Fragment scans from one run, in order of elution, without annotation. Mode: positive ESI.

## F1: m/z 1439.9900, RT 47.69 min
692.7609 / 37
694.0905 / 22
694.7863 / 68
706.5576 / 28
718.7043 / 59
719.8286 / 181
720.7462 / 1000
721.7360 / 346
722.7014 / 193
732.8027 / 39
733.7421 / 31
734.7725 / 120
747.6658 / 20
748.8792 / 21
844.6530 / 41
901.9094 / 24
902.7753 / 44
903.8937 / 142
930.7968 / 26
1381.2725 / 86

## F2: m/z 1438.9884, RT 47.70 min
692.8611 / 195
693.6442 / 68
718.6988 / 564
719.6565 / 655
720.6663 / 943
721.6495 / 1000
732.7306 / 210
733.6505 / 174
734.5708 / 60
735.6395 / 93
746.7555 / 181
747.7082 / 141
761.7384 / 31
805.8733 / 38
901.2377 / 35
902.2170 / 54
903.0475 / 66
903.7709 / 48
904.8126 / 68
930.7197 / 48
1380.1036 / 99
1380.8287 / 35

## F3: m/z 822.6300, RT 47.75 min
183.9877 / 1000
184.9669 / 121
186.0041 / 30
681.6071 / 23
763.5136 / 39

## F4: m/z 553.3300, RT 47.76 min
280.8202 / 20
384.1396 / 179
385.1436 / 147
439.1983 / 53
440.2026 / 329
441.2057 / 625
496.2641 / 261
497.2677 / 1000
553.3324 / 96

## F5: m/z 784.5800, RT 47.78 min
184.0059 / 1000
184.9229 / 51
599.5581 / 23
600.5393 / 22
601.6182 / 23
629.5814 / 81
643.6035 / 33
724.5245 / 154
725.5237 / 180

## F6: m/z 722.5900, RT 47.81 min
184.0719 / 1000
185.0755 / 248
186.0761 / 112
495.2603 / 34
551.3207 / 23

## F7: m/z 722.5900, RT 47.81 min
184.0586 / 1000
185.0486 / 325
186.0876 / 133
359.3841 / 33
364.2761 / 112
607.4391 / 47
663.5118 / 881
705.5325 / 23

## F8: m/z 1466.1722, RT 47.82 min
706.6509 / 29
718.6190 / 64
719.6550 / 115
720.6354 / 941
721.6350 / 72
722.7368 / 31
732.7638 / 29
733.7988 / 24
734.6691 / 162
745.6970 / 58
746.6591 / 1000
747.6585 / 188
748.6801 / 122
760.6575 / 241
761.6406 / 30
903.7010 / 69
929.7670 / 66
1407.2817 / 72

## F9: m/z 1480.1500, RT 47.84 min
718.6097 / 78
719.6410 / 136
720.6436 / 1000
721.6289 / 36
732.7050 / 31
733.6780 / 53
734.6566 / 458
735.6682 / 28
745.7624 / 23
746.6917 / 460
747.6841 / 96
748.6760 / 103
760.6667 / 863
761.6338 / 149
762.6871 / 76
774.6649 / 149
845.8098 / 23
903.7460 / 27
917.7510 / 44
943.8081 / 90
1421.2241 / 85

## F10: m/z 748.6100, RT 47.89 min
184.0400 / 1000
185.0459 / 270
186.0339 / 114
364.2573 / 111
385.2686 / 41

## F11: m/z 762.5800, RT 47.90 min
184.0320 / 1000
185.0280 / 283
186.0377 / 107

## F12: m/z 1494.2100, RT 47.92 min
720.6419 / 104
721.6191 / 54
722.6354 / 24
734.6104 / 125
745.8330 / 21
746.6710 / 603
747.6671 / 1000
748.6683 / 642
760.6349 / 219
761.6853 / 159
762.6703 / 106
772.6761 / 27
773.6770 / 61
774.6566 / 117
788.6968 / 22
929.7848 / 40
930.7416 / 64
931.7771 / 60
1435.2181 / 87

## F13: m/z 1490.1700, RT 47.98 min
718.5797 / 96
720.6619 / 64
744.5910 / 661
745.6935 / 34
746.6285 / 1000
758.6134 / 130
760.6219 / 127
770.6500 / 60
772.5956 / 191
927.6559 / 83
929.6578 / 33
1431.1324 / 56

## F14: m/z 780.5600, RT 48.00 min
184.0224 / 308
364.2222 / 51
365.2885 / 59
366.2361 / 33
386.2739 / 46
387.2660 / 44
388.2888 / 37
389.2849 / 76
390.2759 / 297
391.2643 / 336
392.2692 / 229
393.3052 / 125
394.2866 / 140
395.2808 / 94
416.3180 / 29
597.5994 / 36
625.5349 / 61
638.9570 / 35
639.5950 / 1000
640.2009 / 32
721.4910 / 203
762.6078 / 169

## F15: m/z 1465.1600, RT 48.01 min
718.6320 / 470
719.5923 / 514
720.5933 / 351
721.5946 / 271
732.6874 / 79
733.6600 / 110
734.6090 / 39
735.7515 / 38
744.6145 / 211
745.6312 / 254
746.6329 / 839
747.6073 / 1000
758.6710 / 33
759.5984 / 51
760.6229 / 141
761.6558 / 84
901.7417 / 51
902.6976 / 62
929.7594 / 40
930.6908 / 43
943.8445 / 34
1406.1075 / 116

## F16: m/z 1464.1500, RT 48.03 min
718.6205 / 559
719.5997 / 36
720.6727 / 365
732.6974 / 117
734.7407 / 35
744.6578 / 274
745.7262 / 35
746.6597 / 1000
747.7560 / 21
758.6583 / 43
760.6361 / 129
901.7177 / 73
903.8749 / 27
927.7437 / 32
929.8051 / 61
1405.2908 / 77

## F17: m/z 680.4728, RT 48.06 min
184.0918 / 92
186.2038 / 66
262.1952 / 61
277.2780 / 35
295.3498 / 54
341.3986 / 48
342.1852 / 58
351.1873 / 94
367.1943 / 59
391.2170 / 49
494.3497 / 121
518.6690 / 65
561.7759 / 101
608.2934 / 99
624.5622 / 461
661.9481 / 42
662.5875 / 220
663.5667 / 1000

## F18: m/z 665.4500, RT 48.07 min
552.3804 / 58
553.3596 / 125
608.4904 / 228
609.4070 / 1000
610.1976 / 41

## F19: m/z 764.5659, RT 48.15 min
184.0022 / 573
184.9816 / 173
186.0821 / 174
187.0401 / 28
359.2400 / 25
361.3244 / 23
373.3669 / 28
378.2616 / 1000
379.2505 / 32
387.3585 / 411
392.3513 / 85
401.3456 / 22
404.2938 / 96
406.3289 / 74
510.3958 / 35
579.0138 / 25
579.6606 / 127
623.5322 / 650
663.5025 / 55
705.6720 / 42
721.7385 / 31
746.6489 / 193

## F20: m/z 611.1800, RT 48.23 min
91.0567 / 58
149.0436 / 152
167.0539 / 56
221.0825 / 270
222.0829 / 138
239.0926 / 141
240.0935 / 79
281.0489 / 115
282.0489 / 98
285.0073 / 328
286.0073 / 254
299.0592 / 180
300.0599 / 148
344.9733 / 48
345.9728 / 55
355.0667 / 669
356.0673 / 1000
400.9814 / 62
401.9816 / 95
415.0326 / 45
416.0323 / 88
419.9917 / 77

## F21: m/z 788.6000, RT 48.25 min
184.0370 / 1000
185.0119 / 179
186.0177 / 50
603.5540 / 115

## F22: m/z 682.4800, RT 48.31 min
264.3308 / 489
279.1977 / 68
311.3204 / 82
345.3025 / 73
441.3227 / 251
442.3333 / 392
502.5374 / 802
504.5838 / 102
520.5062 / 235
528.4373 / 68
536.7418 / 91
544.5989 / 84
558.5923 / 110
562.6298 / 891
584.6037 / 1000
594.9704 / 135
619.6705 / 62
626.5103 / 217
664.5560 / 390
665.6098 / 454
673.9631 / 291
682.4735 / 437

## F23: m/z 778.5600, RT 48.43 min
361.2500 / 37
364.2416 / 198
385.2751 / 95
386.2643 / 177
387.2751 / 160
389.3010 / 188
390.2693 / 483
391.2361 / 24
392.2852 / 462
393.2849 / 479
394.2690 / 241
415.3096 / 126
418.2988 / 190
637.5718 / 1000
759.6323 / 27
760.5790 / 273

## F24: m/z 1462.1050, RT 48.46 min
690.6447 / 55
704.5568 / 38
716.6092 / 291
717.6553 / 57
718.7158 / 898
720.6984 / 125
730.8339 / 77
731.6651 / 36
732.7087 / 151
742.7585 / 90
744.6573 / 1000
745.5378 / 81
746.8040 / 466
758.6371 / 145
759.5898 / 63
760.7559 / 50
772.7020 / 113
803.8284 / 41
901.7759 / 66
903.8582 / 47
927.9456 / 153
1403.2286 / 132

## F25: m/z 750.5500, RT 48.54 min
184.0130 / 90
185.0156 / 49
186.0328 / 40
266.3167 / 29
359.2608 / 118
361.2609 / 179
364.2733 / 1000
365.2674 / 41
366.3142 / 23
387.2894 / 437
390.2880 / 631
392.2870 / 393
609.5792 / 133
707.5634 / 198
732.5811 / 308

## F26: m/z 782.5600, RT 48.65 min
184.0172 / 772
599.5452 / 194
627.5914 / 235
641.6038 / 344
722.7719 / 26
723.5593 / 1000
724.6215 / 30

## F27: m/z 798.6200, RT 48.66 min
184.0399 / 1000
185.0282 / 167
186.0139 / 47
657.5988 / 33
739.5436 / 37
755.5505 / 115

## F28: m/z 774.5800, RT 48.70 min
184.0212 / 1000
184.9790 / 102
185.9841 / 35
385.2673 / 26
390.2958 / 94
633.6059 / 26
731.5541 / 115

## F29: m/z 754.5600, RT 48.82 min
361.2574 / 139
362.2692 / 257
363.2724 / 161
364.2360 / 36
365.2733 / 44
390.3062 / 35
391.4091 / 25
392.3151 / 640
393.2864 / 1000
394.2664 / 566
394.9033 / 24
613.5814 / 380
695.4973 / 43
736.5839 / 308

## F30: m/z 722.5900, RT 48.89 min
184.0288 / 1000
185.0113 / 295
185.9966 / 122
359.2172 / 41
364.2347 / 144
663.4764 / 235
704.5223 / 27
705.5378 / 28

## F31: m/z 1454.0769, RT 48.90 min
692.6503 / 43
706.6769 / 41
707.6545 / 94
708.6664 / 52
719.6946 / 55
720.7391 / 1000
721.6727 / 219
722.6799 / 135
732.6913 / 69
733.6326 / 116
734.7369 / 676
735.8026 / 39
736.7158 / 66
745.8751 / 38
746.7418 / 95
747.6926 / 157
748.6750 / 199
760.8304 / 40
762.6261 / 45
819.7987 / 39
917.8014 / 102
1395.2405 / 101

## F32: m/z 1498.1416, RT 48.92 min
701.3613 / 149
703.9159 / 205
718.8182 / 257
721.7042 / 148
722.8021 / 162
732.6254 / 225
734.7260 / 405
735.5463 / 437
736.6178 / 1000
737.7236 / 223
748.8218 / 377
762.1373 / 335
763.0513 / 343
763.7214 / 628
764.7222 / 188
766.6492 / 481
776.6856 / 222
792.8577 / 208
794.6301 / 419
796.7358 / 189
808.8054 / 195
885.8259 / 219

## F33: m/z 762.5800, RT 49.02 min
184.0058 / 1000
184.9930 / 279
185.9986 / 110
378.2976 / 30
577.5321 / 83

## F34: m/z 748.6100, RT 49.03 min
184.0352 / 1000
185.0252 / 258
186.0113 / 103
364.2684 / 265
385.2676 / 101
730.5720 / 47

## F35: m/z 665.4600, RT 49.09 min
552.3658 / 58
553.3562 / 124
608.4771 / 228
609.4030 / 1000
610.1950 / 39

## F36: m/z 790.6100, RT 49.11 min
184.0199 / 734
185.0309 / 180
186.0250 / 58
385.2690 / 24
406.3020 / 101
605.5883 / 1000
606.1917 / 23
649.5207 / 152
731.5728 / 24
747.6157 / 60
772.6210 / 21

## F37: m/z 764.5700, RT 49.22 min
184.0720 / 1000
185.0755 / 238
186.0760 / 214
187.0800 / 36

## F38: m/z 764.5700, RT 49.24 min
184.0172 / 998
185.0092 / 271
186.0605 / 255
187.1068 / 38
280.2692 / 22
359.2571 / 32
361.3717 / 22
373.2897 / 22
378.2684 / 1000
379.3075 / 34
387.2859 / 361
392.3476 / 53
404.3616 / 113
406.4214 / 131
524.4661 / 23
578.5284 / 27
579.5731 / 172
609.5371 / 23
623.5403 / 885
705.5919 / 54
746.6296 / 202

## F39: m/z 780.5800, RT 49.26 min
184.0050 / 74
387.2870 / 237
388.2768 / 436
389.2831 / 299
392.2718 / 723
393.2739 / 1000
394.2714 / 543
418.2772 / 35
419.3007 / 61
420.3151 / 43
611.5583 / 27
638.5714 / 27
639.5837 / 333
721.5076 / 51
761.6392 / 41
762.5955 / 320

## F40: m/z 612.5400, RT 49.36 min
221.0667 / 48
268.0446 / 35
269.1187 / 74
270.1853 / 56
281.1302 / 37
283.1017 / 42
285.1721 / 64
286.2394 / 46
307.2574 / 304
308.2621 / 335
355.0437 / 501
356.0395 / 443
357.0338 / 1000
358.0394 / 186
373.1316 / 62
520.5837 / 111
538.5266 / 42
576.5926 / 38
579.0887 / 81
594.5052 / 277
595.3492 / 100
596.1233 / 46

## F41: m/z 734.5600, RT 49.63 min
184.0175 / 1000
184.9935 / 39
294.2797 / 132

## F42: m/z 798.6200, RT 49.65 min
184.0153 / 1000
184.9924 / 154
185.9963 / 44
655.6448 / 37
656.6263 / 57
657.6060 / 503
664.5400 / 25
739.5208 / 45
755.5452 / 54

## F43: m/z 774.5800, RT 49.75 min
184.0456 / 1000
185.0182 / 137
186.0087 / 33
385.2954 / 37
390.2662 / 110
414.3194 / 26
633.5714 / 82
651.5862 / 35
731.5479 / 397
756.6257 / 20

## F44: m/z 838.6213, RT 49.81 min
184.0133 / 634
184.9575 / 36
652.6783 / 27
653.5947 / 1000
654.5831 / 36
778.5358 / 146
779.5858 / 81

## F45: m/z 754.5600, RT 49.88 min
361.2826 / 40
362.2759 / 72
363.2863 / 48
390.3006 / 31
392.3104 / 183
393.3087 / 280
394.3220 / 165
418.3249 / 23
613.5941 / 1000
614.3118 / 38
736.6062 / 96

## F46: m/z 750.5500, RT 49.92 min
184.0158 / 24
266.2269 / 30
359.2440 / 79
361.2488 / 154
364.2347 / 1000
365.2447 / 49
366.2163 / 26
387.2775 / 421
390.2612 / 626
392.2946 / 375
609.5728 / 139
707.5413 / 181
732.5546 / 307

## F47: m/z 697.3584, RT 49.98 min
305.2720 / 158
323.2795 / 1000
339.9732 / 244
641.4841 / 41
679.6697 / 115
680.3483 / 770

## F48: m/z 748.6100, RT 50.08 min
184.0240 / 1000
185.0242 / 231
186.0297 / 85
364.2557 / 351
385.2601 / 130
390.2726 / 25
607.5760 / 103
730.5397 / 67

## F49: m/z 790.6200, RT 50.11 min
184.0233 / 1000
185.0276 / 261
186.0305 / 90
605.5835 / 248
649.6052 / 32

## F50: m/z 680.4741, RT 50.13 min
184.0809 / 111
311.2568 / 815
369.3982 / 24
370.3581 / 34
518.6289 / 27
535.5574 / 26
537.5203 / 98
539.5188 / 83
561.7228 / 24
568.3682 / 59
605.8839 / 49
609.5742 / 34
620.6519 / 33
623.5998 / 136
624.5169 / 1000
625.3281 / 22
644.7823 / 23
645.5450 / 40
662.5181 / 346
663.5972 / 238
671.6032 / 29
674.8637 / 25

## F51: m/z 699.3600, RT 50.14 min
305.3313 / 118
306.3251 / 38
323.2632 / 623
324.2778 / 276
325.2742 / 333
339.9684 / 84
341.0040 / 74
341.9667 / 137
643.5986 / 26
681.7061 / 273
682.4270 / 1000

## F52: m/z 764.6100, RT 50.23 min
184.0144 / 1000
185.0206 / 277
186.0207 / 115
378.2551 / 44
387.2890 / 21
623.5472 / 53

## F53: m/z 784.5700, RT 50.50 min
184.0237 / 1000
184.9891 / 41
599.5287 / 21
600.5298 / 26
601.5551 / 75
629.5933 / 44
643.6072 / 191
724.5487 / 162
725.5539 / 617

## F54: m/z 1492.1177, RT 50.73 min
605.6870 / 83
703.6257 / 51
704.6349 / 108
718.7229 / 47
720.6674 / 85
732.5582 / 556
734.7250 / 77
745.7126 / 55
746.6741 / 1000
747.6539 / 93
748.6670 / 99
758.7665 / 127
760.5889 / 784
762.6295 / 49
772.7495 / 110
774.6656 / 145
788.6389 / 124
789.7455 / 69
929.7200 / 69
971.8583 / 47
972.7932 / 99
1433.2097 / 90

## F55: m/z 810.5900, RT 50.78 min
184.0240 / 600
184.9094 / 28
625.5715 / 57
627.5639 / 160
655.6093 / 67
750.5880 / 53
751.5726 / 1000
752.5903 / 29

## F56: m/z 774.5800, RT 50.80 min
184.0130 / 1000
184.9755 / 74
185.9912 / 22
385.2695 / 38
390.2693 / 124
605.5555 / 22
632.6152 / 27
633.5792 / 234
731.5524 / 137
756.6860 / 21

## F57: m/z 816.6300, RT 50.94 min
184.0224 / 1000
185.0144 / 233
185.9819 / 66
432.3792 / 30
605.6003 / 50
630.6311 / 33
631.6138 / 655
632.5487 / 26
675.6265 / 47
685.5884 / 29
757.6448 / 161
758.6776 / 31
773.7068 / 37
798.7241 / 41

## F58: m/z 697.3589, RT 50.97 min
305.3228 / 143
323.3248 / 1000
340.0490 / 193
641.6276 / 28
680.2740 / 900

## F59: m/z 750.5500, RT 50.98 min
184.0372 / 100
185.0551 / 33
186.0657 / 23
266.3303 / 27
359.2722 / 94
361.2704 / 156
364.2569 / 1000
365.2614 / 51
366.2563 / 26
387.3021 / 463
390.2843 / 662
392.2926 / 368
607.5847 / 60
608.5919 / 40
609.5830 / 288
707.5405 / 54
732.5904 / 320

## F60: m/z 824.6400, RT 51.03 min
183.9865 / 1000
184.9797 / 108
186.0173 / 23
551.5135 / 73
625.5507 / 102
639.5788 / 82
641.6158 / 24
681.7062 / 64
682.6013 / 114
683.6267 / 928
765.5654 / 56
806.7686 / 24
807.4352 / 35

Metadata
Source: Homo sapiens
Instrument: LTQ Orbitrap Velos
Preparation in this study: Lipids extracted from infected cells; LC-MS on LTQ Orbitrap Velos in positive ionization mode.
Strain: 2B4
Treatment: mock infection
Method: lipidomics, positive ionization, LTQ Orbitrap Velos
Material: cells
Dose: MOI 5
Time: 0 h post-infection
Dataset: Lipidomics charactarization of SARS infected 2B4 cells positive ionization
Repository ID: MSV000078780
